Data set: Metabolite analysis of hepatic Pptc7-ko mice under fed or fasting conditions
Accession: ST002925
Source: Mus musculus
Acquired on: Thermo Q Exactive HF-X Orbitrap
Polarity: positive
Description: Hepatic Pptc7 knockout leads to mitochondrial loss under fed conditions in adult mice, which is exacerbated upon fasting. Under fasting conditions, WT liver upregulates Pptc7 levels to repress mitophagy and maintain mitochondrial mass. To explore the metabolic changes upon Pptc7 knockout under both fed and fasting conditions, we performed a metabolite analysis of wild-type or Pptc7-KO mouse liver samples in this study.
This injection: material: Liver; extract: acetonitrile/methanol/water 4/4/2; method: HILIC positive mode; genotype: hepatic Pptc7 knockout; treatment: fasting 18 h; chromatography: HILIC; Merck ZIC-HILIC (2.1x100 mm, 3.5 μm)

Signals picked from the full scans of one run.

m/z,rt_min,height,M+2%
204.1343,16.17,4.8e5,-
74.0607,16.23,3.8e5,-
190.1186,16.51,2.9e5,-
272.1716,16.65,4.4e5,-
175.1190,16.77,7.3e5,-
96.0449,17.13,3.7e5,-
85.0766,17.29,3.3e5,-
84.0814,17.31,3.4e6,-
191.0766,17.31,2.8e5,-
100.0762,17.31,2.8e5,-
70.0658,17.32,2.0e6,-
102.0918,17.32,1.2e6,-
99.0922,17.33,9.5e5,-
129.1024,17.33,5.4e5,-
85.0766,17.33,4.8e5,-
85.0766,17.37,4.4e5,-
118.1229,17.47,3.0e5,-
120.0114,17.68,2.8e5,-
102.0554,17.77,7.6e5,-
164.0739,17.78,1.5e6,-
130.0864,18.05,1.0e6,-
84.0814,18.05,4.8e5,-
98.0969,18.09,3.3e5,-
113.1077,18.09,3.0e5,-
72.0815,18.65,3.2e5,-
111.0920,18.65,3.1e5,-
104.1074,18.67,6.6e5,-
123.5944,18.68,6.9e5,-
247.1784,18.68,5.1e5,-
74.0971,18.69,2.0e6,-
120.0114,18.69,3.1e5,-
205.1547,18.95,5.6e5,-
357.2495,19.32,1.2e6,-
179.1284,19.36,8.5e5,-
72.0815,19.39,4.0e5,-
161.1285,19.40,3.3e6,-
144.1019,19.40,1.0e6,-
139.0577,19.40,3.8e5,-
118.0866,19.53,3.5e6,-
140.0682,19.53,1.5e6,-
104.1074,19.53,1.5e6,-
126.0221,19.53,5.9e5,-
132.0769,19.53,5.8e5,-
136.0482,19.53,5.0e5,-
204.1231,19.53,5.0e5,-
169.9858,19.53,3.0e5,-
126.0551,19.53,2.8e5,-
156.0421,19.55,5.1e5,-
165.0509,19.81,1.7e6,-
120.0478,20.02,2.2e6,-
175.1441,20.02,9.2e5,-
216.0354,20.31,4.3e5,-
123.9409,20.31,3.1e5,-
202.9692,20.51,6.0e5,-
130.0864,20.55,3.0e5,-
352.9089,20.71,8.0e5,12
274.9316,20.71,7.8e5,-
430.8863,20.71,6.7e5,18
136.0483,20.74,6.5e5,-
126.0551,20.74,3.3e5,-
508.8639,20.75,3.7e5,-
284.9722,20.81,4.7e5,-
90.0919,20.85,6.2e5,-
96.0449,20.85,4.5e5,-
310.2351,20.85,4.2e5,-
301.1409,20.87,7.0e5,-
298.1872,20.88,5.0e5,-
413.2660,21.05,2.8e5,-
106.0866,21.07,3.9e5,-
173.0784,21.15,4.7e5,-
106.0866,21.15,3.9e5,-
69.0454,21.16,4.2e5,-
130.1591,21.18,3.8e5,-
288.2895,21.19,1.5e6,-
316.3208,21.19,5.4e5,-
128.9536,21.19,3.9e5,-
708.5112,21.21,3.4e6,-
332.3309,21.21,2.0e6,3
721.5066,21.21,1.5e6,-
274.2738,21.21,1.4e6,-
701.4092,21.21,9.2e5,-
302.3051,21.21,5.5e5,-
244.2634,21.21,5.4e5,-
710.5180,21.21,4.3e5,-
256.2997,21.22,6.4e5,-
100.0873,21.22,3.5e5,-
313.2846,21.22,2.9e5,-
258.2790,21.23,3.9e5,-
72.0814,21.23,3.2e5,-
118.1229,21.25,2.9e5,-
680.4800,21.26,3.3e6,12
709.5146,21.26,1.7e6,-
726.4618,21.26,9.9e5,12
230.2478,21.26,8.6e5,-
722.5096,21.26,7.1e5,-
750.5218,21.26,6.0e5,-
702.4126,21.26,4.2e5,-
607.3909,21.26,3.4e5,-
130.1591,21.27,4.8e5,-
100.0873,21.27,3.6e5,-
116.1072,21.33,3.2e5,-
100.0874,21.34,3.4e5,-
120.0810,21.36,4.4e5,-
120.0810,21.39,4.4e5,-
512.5038,21.39,3.7e5,-
130.1591,21.60,6.9e5,-
136.0482,21.86,6.1e5,-
194.0845,21.95,4.8e5,-
305.3031,21.96,2.2e6,-
332.3309,21.96,1.7e6,-
123.9409,21.96,6.2e5,-
140.0682,21.97,7.7e5,-
104.1074,22.00,2.5e6,-
256.2997,22.01,5.7e5,-
377.2628,22.01,4.5e5,-
333.3343,22.01,4.3e5,-
156.0421,22.02,2.8e5,-
268.9983,22.03,2.6e6,-
202.9692,22.04,1.3e6,-
351.0012,22.04,5.2e5,-
758.5689,22.04,3.8e5,28
376.2592,22.06,2.0e6,-
708.5112,22.06,1.7e6,12
437.1932,22.06,1.6e6,-
284.9722,22.06,1.2e6,-
393.2857,22.06,1.1e6,-
722.5087,22.06,9.3e5,-
460.2691,22.06,8.6e5,-
727.4653,22.06,5.4e5,-
300.9462,22.06,3.3e5,-
366.9753,22.06,3.1e5,-
454.1706,22.07,2.9e5,-
136.0482,22.09,9.0e5,-
701.4092,22.10,2.9e6,16
453.1671,22.10,1.2e6,-
726.4618,22.10,9.9e5,-
666.4631,22.10,6.4e5,-
607.3909,22.10,6.4e5,-
218.9432,22.10,5.0e5,-
271.9728,22.10,4.0e5,-
540.5348,22.10,3.8e5,-
279.0931,22.10,3.1e5,-
287.9466,22.10,2.8e5,-
102.0343,22.11,2.9e5,-
146.0188,22.15,3.5e6,-
120.9664,22.15,1.1e6,-
512.5037,22.16,3.6e5,-
169.9857,22.17,3.7e5,-
128.1071,22.18,3.3e5,-
189.9698,22.20,4.8e5,-
81.9884,22.21,3.2e5,-
398.2412,22.25,1.7e6,-
414.2150,22.25,5.0e5,-
216.0664,22.25,4.7e5,-
212.0950,22.25,4.3e5,-
79.9903,22.26,3.4e6,-
111.0920,22.26,6.2e5,-
119.0857,22.28,4.2e5,-
132.1020,22.28,3.4e5,-
288.2531,22.29,3.0e6,-
687.4419,22.29,8.8e5,-
118.0865,22.31,1.6e6,-
126.0221,22.31,1.4e6,-
147.0763,22.31,6.5e5,-
90.0555,22.31,3.5e5,-
129.1023,22.33,3.5e5,-
570.4574,22.36,3.1e5,-
415.2111,22.37,2.5e6,-
432.2379,22.37,8.6e5,-
289.2565,22.37,5.1e5,-
166.0974,22.40,5.6e5,-
167.0484,22.40,2.9e5,-
416.2145,22.46,7.0e5,-
138.1277,22.50,2.6e6,-
776.5121,22.51,1.0e6,-
798.5078,22.51,7.4e5,-
750.5223,22.51,3.8e5,-
526.4312,22.51,3.7e5,-
137.0651,22.51,3.1e5,-
122.0966,22.52,6.0e5,-
141.9128,22.53,2.8e5,-
104.1074,22.55,1.4e6,-
224.8921,22.55,4.2e5,-
207.1240,22.58,3.8e5,-
338.3414,22.58,2.9e5,-
799.5110,22.59,3.7e5,-
99.0557,22.60,6.5e5,-
272.2581,22.64,3.6e5,-
777.5146,22.65,5.3e5,-
270.2425,22.68,5.6e5,-
86.0970,22.72,1.4e6,-
104.1074,22.74,1.4e6,-
230.1398,22.74,4.6e5,-
438.3787,22.74,3.2e5,-
694.4954,22.75,5.2e5,-
143.0815,22.75,4.0e5,-
158.0964,22.75,3.0e5,-
90.0919,22.77,5.9e5,-
136.0482,22.85,8.3e5,-
139.9146,22.86,1.5e6,-
136.9401,22.86,7.3e5,-
165.0509,22.88,7.0e5,-
74.0970,22.91,1.2e6,-
69.0454,22.92,5.6e5,-
233.9708,22.93,5.9e5,-
199.0011,22.93,3.6e5,-
144.9821,22.94,2.8e6,48
123.9409,22.94,2.4e6,-
721.5065,22.94,1.8e6,-
192.9443,22.94,1.5e6,-
277.9217,22.94,1.3e6,-
293.8956,22.94,1.1e6,-
208.9182,22.94,1.0e6,-
362.8992,22.94,8.7e5,-
199.9989,22.94,8.6e5,-
378.8732,22.94,6.8e5,-
190.0198,22.94,4.8e5,-
447.8768,22.94,4.4e5,-
482.4050,22.94,4.1e5,-
394.8473,22.94,3.4e5,-
723.5109,22.94,2.8e5,-
120.9664,22.95,1.1e6,-
164.9673,22.95,4.9e5,-
309.8695,22.95,4.4e5,-
463.8508,22.95,4.0e5,-
181.0283,22.96,9.5e5,-
112.0872,23.01,1.2e6,-
115.0868,23.01,1.0e6,-
76.0399,23.01,6.4e5,-
165.1134,23.01,6.3e5,-
128.0819,23.01,2.9e5,-
139.0977,23.02,6.6e5,-
123.0555,23.03,3.3e6,-
153.0895,23.03,2.7e6,-
112.0634,23.03,2.6e6,-
108.0685,23.03,2.4e6,-
166.0974,23.03,2.1e6,-
109.0763,23.03,1.6e6,-
152.0818,23.03,1.2e6,-
175.0977,23.03,1.2e6,-
197.1031,23.03,9.9e5,-
141.0658,23.03,7.3e5,-
194.1161,23.03,7.2e5,-
196.1191,23.03,5.2e5,-
98.1346,23.03,5.1e5,-
98.0083,23.03,4.6e5,-
97.0527,23.03,4.4e5,-
177.1133,23.03,4.4e5,-
239.1136,23.03,4.0e5,-
173.0820,23.03,3.6e5,-
178.0848,23.03,3.6e5,-
188.0930,23.03,3.5e5,-
165.0897,23.03,3.5e5,-
121.0636,23.04,3.0e6,-
84.0449,23.04,2.2e6,-
74.0606,23.04,1.5e6,-
200.0929,23.04,1.2e6,-
189.1133,23.04,1.1e6,-
80.0501,23.04,9.8e5,-
154.0974,23.04,7.1e5,-
160.0742,23.04,6.4e5,-
203.1118,23.04,5.3e5,-
214.1085,23.04,2.8e5,-
96.0561,23.05,2.9e6,-
71.0610,23.05,1.6e6,-
72.0450,23.05,1.1e6,-
105.0451,23.06,1.7e6,-
191.0925,23.06,4.1e5,-
177.0769,23.06,3.3e5,-
137.0821,23.07,2.9e6,8
174.0899,23.07,1.5e6,-
243.1351,23.07,1.0e6,-
220.1191,23.07,7.9e5,-
262.1296,23.07,4.7e5,-
126.0743,23.07,3.4e5,-
211.1187,23.07,2.9e5,-
125.0822,23.08,2.3e6,27
124.0630,23.08,4.1e5,-
98.0479,23.09,3.3e6,-
148.0868,23.09,2.4e6,-
97.0639,23.09,2.3e6,-
138.0660,23.09,1.6e6,-
159.0665,23.09,6.2e5,-
97.0765,23.10,2.8e6,-
74.0607,23.10,1.4e6,-
133.0634,23.10,1.1e6,-
129.0660,23.10,1.1e6,-
126.0663,23.10,9.2e5,-
183.0875,23.10,4.9e5,-
102.0553,23.10,4.7e5,-
147.0664,23.10,4.2e5,-
84.0562,23.11,2.7e6,-
87.0558,23.11,4.3e5,-
268.1037,23.11,4.2e5,-
144.0656,23.11,1.0e6,-
82.0423,23.11,6.4e5,-
81.0924,23.11,3.9e5,-
80.9977,23.11,3.8e5,-
166.0849,23.11,3.0e5,-
106.0528,23.11,2.9e5,-
114.0917,23.12,4.0e5,-
79.0422,23.14,5.1e5,-
109.1014,23.14,3.7e5,-
126.0937,23.15,6.6e5,-
138.1025,23.15,1.8e6,-
112.0508,23.16,2.2e6,-
114.0664,23.19,1.7e6,-
108.0641,23.19,1.0e6,-
147.0790,23.20,2.2e6,-
108.0560,23.20,1.4e6,-
100.0397,23.20,1.4e6,-
190.1086,23.20,1.0e6,-
133.0633,23.20,9.6e5,-
111.0667,23.20,8.8e5,-
181.1082,23.20,8.6e5,-
152.1057,23.20,4.7e5,-
101.0350,23.21,4.3e5,-
113.0347,23.21,3.8e5,-
136.0504,23.21,3.1e5,-
82.0423,23.22,4.2e5,-
130.0498,23.23,1.9e6,-
100.0397,23.25,1.4e6,-
124.1594,23.26,2.8e5,-
123.7487,23.27,7.7e5,-
221.1031,23.27,4.9e5,-
109.0637,23.27,4.2e5,-
139.0500,23.27,3.1e5,-
111.0793,23.28,2.8e6,-
152.0455,23.28,5.9e5,-
126.0938,23.29,1.2e6,-
106.0403,23.30,7.0e5,-
160.0744,23.30,7.0e5,-
150.1024,23.30,6.8e5,-
147.0664,23.30,5.9e5,-
150.0980,23.30,5.4e5,-
188.0929,23.30,4.1e5,-
193.1083,23.30,3.4e5,-
146.0713,23.30,2.8e5,-
135.0667,23.30,2.8e5,-
156.0767,23.31,3.1e6,-
165.0770,23.31,2.2e6,-
162.0899,23.31,9.3e5,-
151.0978,23.31,9.2e5,-
83.0245,23.31,6.1e5,-
176.0931,23.31,3.4e5,-
147.0791,23.32,1.4e6,-
180.0960,23.32,1.1e6,-
111.0555,23.32,5.5e5,-
134.0712,23.33,1.6e6,-
123.9993,23.34,8.0e5,-
137.0900,23.34,4.0e5,-
83.0501,23.35,6.2e5,-
79.0297,23.35,2.0e6,-
124.1124,23.35,5.1e5,-
219.1350,23.35,3.4e5,-
169.0718,23.36,9.1e5,-
83.0861,23.37,2.8e5,-
123.9966,23.38,3.0e6,-
123.3850,23.38,3.9e5,-
68.0374,23.38,3.2e5,-
123.9992,23.39,1.7e6,-
122.9925,23.39,8.6e5,-
124.0615,23.39,5.6e5,-
126.0874,23.39,5.1e5,-
255.2315,23.41,3.2e5,-
140.0771,23.42,7.2e5,-
100.0635,23.43,2.8e6,-
72.0688,23.43,1.2e6,-
123.7490,23.44,9.9e5,-
179.1120,23.44,3.6e5,-
141.0911,23.44,3.4e5,-
124.1597,23.44,3.2e5,-
123.1512,23.44,3.0e5,-
100.0397,23.45,1.9e6,-
124.4259,23.45,9.7e5,-
122.7457,23.45,8.4e5,-
123.4145,23.45,8.2e5,-
150.0662,23.45,7.4e5,-
122.0479,23.45,5.4e5,-
83.0609,23.46,3.2e6,-
93.0452,23.46,2.6e6,-
164.1182,23.48,3.3e5,-
79.0297,23.49,2.4e6,-
123.1678,23.49,2.2e6,-
84.0562,23.49,1.7e6,-
122.9899,23.49,1.7e6,-
97.0765,23.49,1.1e6,-
112.0509,23.49,7.7e5,-
82.1013,23.49,6.9e5,-
82.0044,23.49,5.2e5,-
112.0395,23.49,2.9e5,-
91.0547,23.50,3.6e5,-
123.0557,23.54,9.4e5,-
122.0714,23.60,1.4e6,-
97.0765,23.60,1.4e6,-
148.0867,23.60,1.3e6,-
96.0687,23.60,1.1e6,-
106.0403,23.60,7.1e5,-
160.0743,23.60,6.7e5,-
123.1045,23.60,4.4e5,-
